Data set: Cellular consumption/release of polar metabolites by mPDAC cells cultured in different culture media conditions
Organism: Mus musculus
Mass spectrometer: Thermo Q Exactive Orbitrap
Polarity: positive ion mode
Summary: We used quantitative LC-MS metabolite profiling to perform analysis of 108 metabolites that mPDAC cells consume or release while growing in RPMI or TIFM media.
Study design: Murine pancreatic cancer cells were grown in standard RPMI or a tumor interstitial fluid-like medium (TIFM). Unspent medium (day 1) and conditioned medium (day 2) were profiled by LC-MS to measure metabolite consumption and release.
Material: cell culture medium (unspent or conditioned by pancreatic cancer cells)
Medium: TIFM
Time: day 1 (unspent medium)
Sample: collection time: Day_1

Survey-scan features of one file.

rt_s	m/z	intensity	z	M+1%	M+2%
16	83.061	1.7e6	-	-	-
28	88.076	1.1e6	-	-	-
29	104.071	4.2e6	-	-	-
45	81.045	1.4e6	-	-	-
46	104.071	4.4e6	-	-	-
55	83.061	1.5e6	-	-	-
75	83.061	1.5e6	-	-	-
84	83.061	1.4e6	-	-	-
92	104.071	5.1e6	-	-	-
100	81.045	1.3e6	-	-	-
100	88.076	1.1e6	-	-	-
107	72.702	1.2e6	-	-	-
108	673.672	3.0e6	-	-	-
108	777.633	1.3e6	-	-	-
108	672.669	1.2e6	-	-	-
108	480.317	1.0e6	-	-	-
109	671.657	3.1e6	-	-	-
109	586.542	2.3e6	1	51	-
109	934.642	2.2e6	1	62	24
109	637.306	2.1e6	1	25	-
109	801.553	1.4e6	1	46	-
109	419.317	1.3e6	-	-	-
109	645.650	1.2e6	-	-	-
111	654.333	2.8e7	1	40	9
111	680.481	1.8e7	1	42	12
111	638.338	8.8e6	1	38	9
111	813.715	7.0e6	1	12	-
111	783.676	4.9e6	1	41	-
111	391.285	3.2e6	1	43	-
111	663.454	2.9e6	1	43	-
111	647.665	2.2e6	-	-	-
111	72.703	1.3e6	-	-	-
111	747.593	1.2e6	-	-	-
111	753.638	1.1e6	-	-	-
111	670.654	1.1e6	-	-	-
111	628.552	1.0e6	-	-	-
112	828.734	2.8e7	1	9	23
112	798.696	2.8e7	1	24	-
112	821.684	1.1e7	-	-	-
112	532.441	1.0e7	1	33	-
112	811.699	7.2e6	1	31	-
112	785.692	6.9e6	1	10	17
112	755.654	5.0e6	-	-	-
112	795.677	4.5e6	-	-	-
112	809.684	4.0e6	1	53	-
112	766.531	3.3e6	-	-	-
112	800.651	3.2e6	-	-	-
112	91.633	3.1e6	-	-	-
112	815.730	2.8e6	-	-	-
112	810.601	2.7e6	1	49	-
112	91.857	2.4e6	-	-	-
112	794.666	2.3e6	-	-	-
112	675.687	2.2e6	-	-	-
112	810.559	2.2e6	1	45	-
112	754.650	1.6e6	-	-	-
112	669.642	1.5e6	-	-	-
112	854.584	1.4e6	1	51	-
112	492.325	1.3e6	1	40	-
112	92.081	1.3e6	-	-	-
112	91.631	1.2e6	-	-	-
112	808.586	1.1e6	1	45	-
113	824.703	7.3e7	1	25	-
113	826.718	5.3e7	1	19	-
113	822.687	3.6e7	1	61	-
113	742.638	2.1e7	1	45	12
113	800.711	2.1e7	1	6	-
113	796.680	1.4e7	1	60	-
113	779.645	1.0e7	1	18	-
113	590.428	7.2e6	-	-	-
113	634.453	6.5e6	1	36	11
113	781.661	5.5e6	1	31	-
113	502.375	5.5e6	1	38	8
113	678.479	5.2e6	-	-	-
113	741.641	4.8e6	-	-	-
113	722.506	4.4e6	1	44	-
113	778.642	3.0e6	-	-	-
113	760.586	2.5e6	1	59	-
113	820.680	2.5e6	-	-	-
113	660.578	2.1e6	1	51	-
113	895.705	1.9e6	-	-	-
113	768.658	1.8e6	-	-	-
113	807.669	1.6e6	1	79	-
113	788.617	1.5e6	-	-	-
113	856.756	1.5e6	-	-	-
113	91.409	1.3e6	-	-	-
113	88.743	1.3e6	-	-	-
113	898.611	1.2e6	-	-	-
113	772.688	1.1e6	-	-	-
113	812.616	1.1e6	-	-	-
114	713.609	1.8e7	-	-	-
114	458.349	4.0e6	1	36	-
114	757.669	2.0e6	-	-	-
114	677.703	1.8e6	-	-	-
114	438.380	1.8e6	1	25	-
115	546.402	6.2e6	1	33	9
115	76.285	3.1e6	-	-	-
115	793.757	1.6e6	-	-	-
115	679.571	1.1e6	1	59	-
115	482.406	1.0e6	-	-	-
116	376.343	3.7e6	1	23	-
116	770.672	2.7e6	1	19	-
116	350.327	2.6e6	1	29	-
116	802.727	2.6e6	-	-	-
116	591.431	2.4e6	-	-	-
116	679.483	2.2e6	-	-	-
116	614.573	1.7e6	-	-	-
116	799.744	1.5e6	-	-	-
116	767.535	1.3e6	-	-	-
116	79.511	1.3e6	-	-	-
116	359.317	1.1e6	-	-	-
116	760.647	1.1e6	-	-	-
116	159.495	1.1e6	-	-	-
117	714.606	7.2e7	1	44	11
117	422.349	2.5e6	1	31	-
117	394.354	2.2e6	-	-	-
117	373.296	1.9e6	-	-	-
117	733.620	1.7e6	-	-	-
117	769.670	1.1e6	-	-	-
119	79.400	2.8e6	-	-	-
119	450.380	1.5e6	1	34	-
119	349.315	1.4e6	-	-	-
119	392.338	1.2e6	-	-	-
120	393.287	4.2e7	1	22	3
120	390.322	1.1e7	1	24	-
120	76.285	3.8e6	-	-	-
120	414.323	1.8e6	-	-	-
120	362.291	1.7e6	1	20	-
120	355.285	1.6e6	-	-	-
120	768.538	1.3e6	1	40	-
120	306.301	1.2e6	-	-	-
120	380.338	1.1e6	-	-	-
120	370.296	1.0e6	-	-	-
121	686.575	9.3e7	1	41	10
121	432.239	2.4e7	1	27	6
121	415.212	1.2e7	1	24	5
121	376.260	5.6e6	1	27	-
121	704.585	5.0e6	1	50	14
121	732.617	3.6e6	-	-	-
121	331.285	2.7e6	1	20	-
121	717.615	1.8e6	-	-	-
121	76.397	1.6e6	-	-	-
121	313.274	1.6e6	-	-	-
121	703.577	1.5e6	-	-	-
121	375.312	1.4e6	-	-	-
121	292.285	1.3e6	-	-	-
121	404.221	1.2e6	1	35	23
122	685.578	2.2e7	-	-	-
122	348.312	6.4e6	-	-	-
122	719.561	3.0e6	1	49	17
122	336.312	1.7e6	1	23	-
122	770.502	1.5e6	-	-	-
122	76.174	1.0e6	-	-	-
123	651.539	1.6e6	1	40	-
124	404.208	5.7e6	1	27	-
124	658.544	4.5e6	1	37	11
124	387.181	1.7e6	1	25	-
124	76.284	1.2e6	-	-	-
124	657.547	1.2e6	-	-	-
126	691.530	2.8e6	1	49	-
126	374.308	1.5e6	-	-	-
127	524.373	2.4e6	1	38	-
131	496.341	4.4e6	1	27	-
131	522.357	2.8e6	-	-	-
131	228.197	1.3e6	-	-	-
133	452.286	2.2e6	-	-	-
133	544.342	2.1e6	-	-	-
133	544.413	1.0e6	-	-	-
141	388.255	1.0e6	1	24	-
143	410.328	1.8e6	1	27	-
144	344.229	1.7e6	1	15	-
147	300.203	3.2e6	1	13	13
149	192.160	5.4e7	1	9	-
149	256.176	4.2e6	1	10	2
149	239.149	3.4e6	1	9	-
149	174.149	1.9e6	1	12	-
149	299.150	1.3e6	1	16	-
150	256.166	1.4e6	-	-	-
150	105.043	1.2e6	-	-	-
151	239.140	5.0e6	1	11	-
153	195.123	2.3e6	1	8	-
153	353.267	1.5e6	1	22	-
153	381.298	1.2e6	1	23	-
153	212.150	1.1e6	1	8	-
155	212.096	1.2e7	1	7	4
156	190.108	2.4e6	-	-	-
156	202.181	1.8e6	1	13	-
156	336.362	1.3e6	-	-	-
157	257.064	4.0e6	1	10	2
157	252.109	1.1e6	1	12	-
161	104.071	6.7e6	-	-	-
165	104.071	6.9e6	-	-	-
165	198.053	2.3e6	1	5	-
165	222.053	2.0e6	1	8	-
165	181.027	1.3e6	1	5	-
173	309.135	7.2e6	-	-	-
190	129.076	7.9e6	-	-	-
196	129.076	1.0e7	-	-	-
210	304.301	1.0e6	-	-	-
211	129.076	1.4e8	-	-	-
211	202.181	8.2e6	1	11	-
211	257.064	1.6e6	-	-	-
211	172.134	1.5e6	-	-	-
212	309.135	2.8e7	-	-	-
212	163.118	1.4e7	1	2	3
212	131.091	6.0e6	-	-	-
212	239.140	5.5e6	1	14	-
212	124.087	4.8e6	1	5	-
212	149.102	2.7e6	-	-	-
212	308.131	2.0e6	-	-	-
212	83.061	1.9e6	-	-	-
212	190.128	1.7e6	-	-	-
212	256.166	1.6e6	1	15	-
212	81.045	1.5e6	-	-	-
212	113.071	1.1e6	-	-	-
212	141.079	1.1e6	-	-	-
212	311.130	1.1e6	-	-	-
212	188.121	1.0e6	-	-	-
213	123.056	6.1e8	1	7	-
213	128.072	8.1e6	-	-	-
213	118.087	5.3e6	-	-	-
213	164.082	5.0e6	1	9	-
213	171.150	4.4e6	1	8	-
213	124.053	4.3e6	1	5	-
213	129.071	1.8e6	-	-	-
213	130.073	1.7e6	-	-	-
213	170.102	1.6e6	-	-	-
213	129.081	1.4e6	1	14	36
213	129.072	1.2e6	-	-	-
213	129.080	1.1e6	-	-	-
215	190.050	1.0e6	-	-	-
217	196.071	2.4e6	-	-	-
219	144.983	8.5e6	1	4	39
221	175.109	1.4e6	-	-	-
228	166.072	1.0e6	-	-	-
230	104.071	6.1e6	-	-	-
230	148.043	1.6e6	1	5	5
246	170.082	3.1e6	1	7	-
246	150.113	1.5e6	1	6	-
249	139.051	2.4e6	1	6	-
257	104.071	6.6e6	-	-	-
263	234.078	1.0e6	1	7	5
264	123.056	1.4e6	-	-	-
265	104.071	6.9e6	1	4	-
272	283.124	2.2e7	1	0	1
272	268.105	2.4e6	1	11	-
272	282.120	1.6e6	-	-	-
272	146.064	1.3e6	-	-	-
288	141.079	1.8e7	-	-	-
289	104.071	5.9e6	-	-	-
289	120.104	1.5e6	-	-	-
291	325.129	2.2e6	-	-	-
292	136.062	2.1e6	1	5	-
300	115.064	1.4e6	-	-	-
303	338.343	1.9e6	-	-	-
303	114.061	1.4e6	-	-	-
306	114.062	2.9e6	-	-	-
306	83.061	2.0e6	1	7	-
307	86.071	1.1e6	-	-	-
309	88.076	1.8e6	1	5	-
310	114.067	3.9e8	1	0	-
310	117.085	9.3e7	1	3	-
310	227.126	6.6e7	1	8	-
310	230.145	2.5e7	1	7	-
310	115.070	1.8e7	1	1	1
310	115.064	4.0e6	1	7	6
310	233.163	2.5e6	1	7	-
310	228.123	1.3e6	-	-	-
311	149.102	1.6e6	-	-	-
311	136.049	1.5e6	-	-	-
311	333.178	1.1e6	1	20	-
311	86.072	1.0e6	-	-	-
312	220.119	2.2e7	1	10	-
312	229.149	3.7e6	-	-	-
318	120.081	4.4e6	-	-	-
328	166.087	1.8e8	1	10	-
328	207.113	3.3e6	1	14	-
328	175.117	2.2e6	-	-	-
329	120.081	1.6e7	1	7	-
329	194.085	1.3e6	1	10	6
330	166.081	1.3e6	-	-	-
337	104.071	6.7e6	-	-	-
338	83.061	1.4e6	-	-	-
344	144.066	1.6e6	-	-	-
346	302.126	3.8e6	1	15	2
346	150.086	2.2e6	-	-	-
352	200.055	4.3e6	1	7	-
352	345.088	3.6e6	-	-	-
353	159.028	2.6e7	1	5	-
353	137.041	4.0e6	-	-	-
353	364.137	3.6e6	1	18	-
353	175.002	1.9e6	-	-	-
353	112.051	1.8e6	-	-	-
354	142.063	2.9e7	-	-	-
354	273.085	1.5e7	1	10	-
354	240.110	9.3e6	1	11	-
354	154.073	8.2e6	1	6	-
354	295.067	7.2e6	1	9	-
354	138.043	6.6e6	1	6	-
354	228.099	5.3e6	1	10	-
354	250.105	3.1e6	1	10	-
354	278.102	1.4e6	-	-	-
354	164.045	1.2e6	-	-	-
355	137.046	5.5e8	1	6	-
355	178.073	3.9e6	1	10	-
356	130.160	4.4e6	1	10	-
356	182.104	1.4e6	-	-	-
358	137.052	3.9e6	-	-	-
358	137.061	1.4e6	-	-	-
359	137.063	1.3e6	-	-	-
360	137.042	3.9e6	-	-	-
364	124.087	1.0e6	-	-	-
365	268.141	5.1e7	1	11	1
365	273.158	2.6e6	1	20	-
365	132.097	2.0e6	-	-	-
367	132.109	1.4e6	-	-	-
368	209.093	2.5e6	1	13	-
369	132.102	4.6e8	1	0	-
369	133.106	3.1e7	1	3	-
369	86.097	1.6e7	1	5	-
369	173.129	6.7e6	1	9	-
369	138.122	3.0e6	-	-	-
369	219.126	2.2e6	-	-	-
372	212.096	3.0e7	1	7	4
372	132.106	2.9e6	-	-	-
372	370.234	2.0e6	-	-	-
372	194.085	1.9e6	-	-	-
372	276.197	1.1e6	-	-	-
374	132.089	1.2e6	-	-	-
374	132.118	1.0e6	-	-	-
377	104.071	7.3e6	-	-	-
382	85.029	1.7e6	-	-	-
385	205.122	2.4e6	-	-	-
386	204.124	7.0e8	1	10	1
386	162.077	1.9e6	-	-	-
387	167.093	1.0e7	-	-	-
387	116.064	1.1e6	-	-	-
388	204.154	1.5e6	-	-	-
390	185.165	2.0e6	-	-	-
390	144.102	1.1e6	-	-	-
392	132.098	1.7e6	-	-	-
393	132.097	2.0e6	-	-	-
394	86.097	9.0e6	1	5	-
394	168.097	3.9e6	-	-	-
394	118.079	2.6e6	-	-	-
396	138.122	3.0e6	-	-	-
397	118.078	2.3e6	-	-	-
397	118.101	2.3e6	-	-	-
397	118.072	2.2e6	-	-	-
397	132.106	1.8e6	-	-	-
397	166.087	1.4e6	-	-	-
397	159.505	1.2e6	-	-	-
397	321.203	1.1e6	-	-	-
397	134.106	1.1e6	-	-	-
398	118.082	7.9e6	-	-	-
398	118.096	2.0e6	-	-	-
399	424.002	1.1e6	-	-	-
400	118.087	1.7e9	1	0	-
400	235.166	1.5e7	1	11	-
400	176.140	2.2e6	-	-	-
400	404.172	1.7e6	-	-	-
401	119.090	9.8e7	1	2	1
401	400.184	3.5e6	-	-	-
401	295.059	2.0e6	-	-	-
401	159.507	1.2e6	-	-	-
403	269.089	3.3e7	1	11	-
403	118.091	1.3e7	1	8	55
403	273.077	1.0e7	1	15	-
403	118.099	2.8e6	-	-	-
403	118.070	2.1e6	-	-	-
403	138.050	2.0e6	-	-	-
404	291.071	6.6e6	1	16	-
404	118.092	5.3e6	-	-	-
404	332.097	1.5e6	-	-	-
404	372.152	1.5e6	-	-	-
405	104.071	8.2e6	-	-	-
405	141.034	8.1e6	1	9	-
405	118.076	2.7e6	-	-	-
410	104.071	1.0e7	-	-	-
410	418.140	1.7e6	1	27	-
410	150.052	9.9e5	-	-	-
411	473.179	1.1e6	-	-	-
412	151.058	1.1e6	-	-	-
413	150.059	1.7e8	1	5	4
413	155.076	2.6e6	-	-	-
415	133.032	2.1e7	1	4	4
415	104.053	1.5e6	-	-	-
416	205.098	2.9e7	1	11	-
418	188.071	1.9e7	1	11	1
423	338.343	1.7e6	-	-	-
425	112.051	1.2e6	-	-	-
430	112.051	3.6e6	-	-	-
432	135.067	2.7e6	-	-	-
432	130.050	1.6e6	1	7	-
434	244.094	3.5e7	1	9	1
434	487.180	2.4e6	1	20	4
435	112.051	4.3e6	1	5	-
436	104.071	1.2e7	-	-	-
436	266.076	9.9e5	1	10	-
440	165.097	1.2e7	-	-	-
440	147.087	4.6e6	-	-	-
